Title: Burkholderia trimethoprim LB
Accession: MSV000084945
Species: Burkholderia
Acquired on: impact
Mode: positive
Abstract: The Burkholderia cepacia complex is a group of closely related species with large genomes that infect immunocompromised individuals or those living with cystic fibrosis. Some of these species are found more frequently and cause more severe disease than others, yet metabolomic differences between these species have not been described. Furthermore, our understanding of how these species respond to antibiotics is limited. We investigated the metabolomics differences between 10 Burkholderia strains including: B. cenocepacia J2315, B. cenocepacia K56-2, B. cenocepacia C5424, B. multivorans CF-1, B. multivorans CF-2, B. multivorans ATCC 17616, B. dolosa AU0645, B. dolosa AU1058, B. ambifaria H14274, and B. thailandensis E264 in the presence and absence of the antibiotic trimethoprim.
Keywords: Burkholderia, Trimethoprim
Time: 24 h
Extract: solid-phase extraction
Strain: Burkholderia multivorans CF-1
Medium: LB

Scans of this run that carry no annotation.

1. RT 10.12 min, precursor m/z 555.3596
{"data": [[159.0675, 1], [270.1856, 100], [271.1895, 22], [272.1913, 1], [286.1802, 86], [287.1837, 17], [288.1857, 2]]}

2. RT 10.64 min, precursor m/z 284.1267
{"data": [[173.0842, 5], [284.1263, 100]]}

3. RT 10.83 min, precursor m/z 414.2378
{"data": [[119.0855, 19], [120.0445, 6], [135.0817, 2], [329.1724, 6], [396.2251, 19], [397.2279, 3], [414.2359, 100]]}

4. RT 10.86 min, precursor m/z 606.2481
{"data": [[286.1411, 100], [287.1458, 14], [308.1229, 5], [343.0952, 19]]}

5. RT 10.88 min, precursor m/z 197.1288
{"data": [[72.0812, 9], [154.0668, 39], [183.0686, 100], [197.1279, 38]]}

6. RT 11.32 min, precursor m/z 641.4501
{"data": [[120.0808, 15], [166.0862, 31], [167.0904, 5], [320.2228, 23], [321.1669, 9], [321.2259, 7], [332.2196, 100], [333.2253, 18]]}

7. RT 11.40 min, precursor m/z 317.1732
{"data": [[103.0546, 3], [120.0809, 62], [166.0866, 28], [317.1725, 100]]}

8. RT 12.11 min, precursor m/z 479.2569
{"data": [[83.0861, 7], [167.0341, 41], [167.1445, 20], [185.0455, 18], [279.1963, 5], [289.1143, 6], [307.1907, 100], [308.1945, 13], [335.1692, 12], [345.1386, 7], [363.1460, 7], [479.2557, 18]]}

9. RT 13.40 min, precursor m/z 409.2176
{"data": [[134.0611, 7], [138.0004, 4], [148.0760, 20], [149.0796, 4], [156.0113, 7], [222.1859, 3], [260.2009, 100], [261.2046, 19], [377.1896, 8]]}

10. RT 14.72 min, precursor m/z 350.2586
{"data": [[85.1018, 14], [112.0290, 33], [112.9909, 19], [131.0020, 100], [149.0126, 17], [223.0496, 21], [239.2361, 16], [295.1938, 68], [313.2054, 55], [313.2731, 16], [331.2170, 30], [350.2578, 91]]}

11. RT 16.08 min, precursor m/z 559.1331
{"data": [[112.0280, 44], [131.0017, 6], [223.0501, 15], [323.2227, 6], [378.2888, 32], [378.7902, 11], [559.1297, 100]]}

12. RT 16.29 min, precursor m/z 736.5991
{"data": [[245.1588, 3], [378.2896, 29], [378.7912, 13], [379.2926, 4], [381.2975, 100], [382.3013, 18], [383.3062, 1], [557.4420, 13], [557.9434, 10], [558.4462, 3], [558.9478, 1]]}
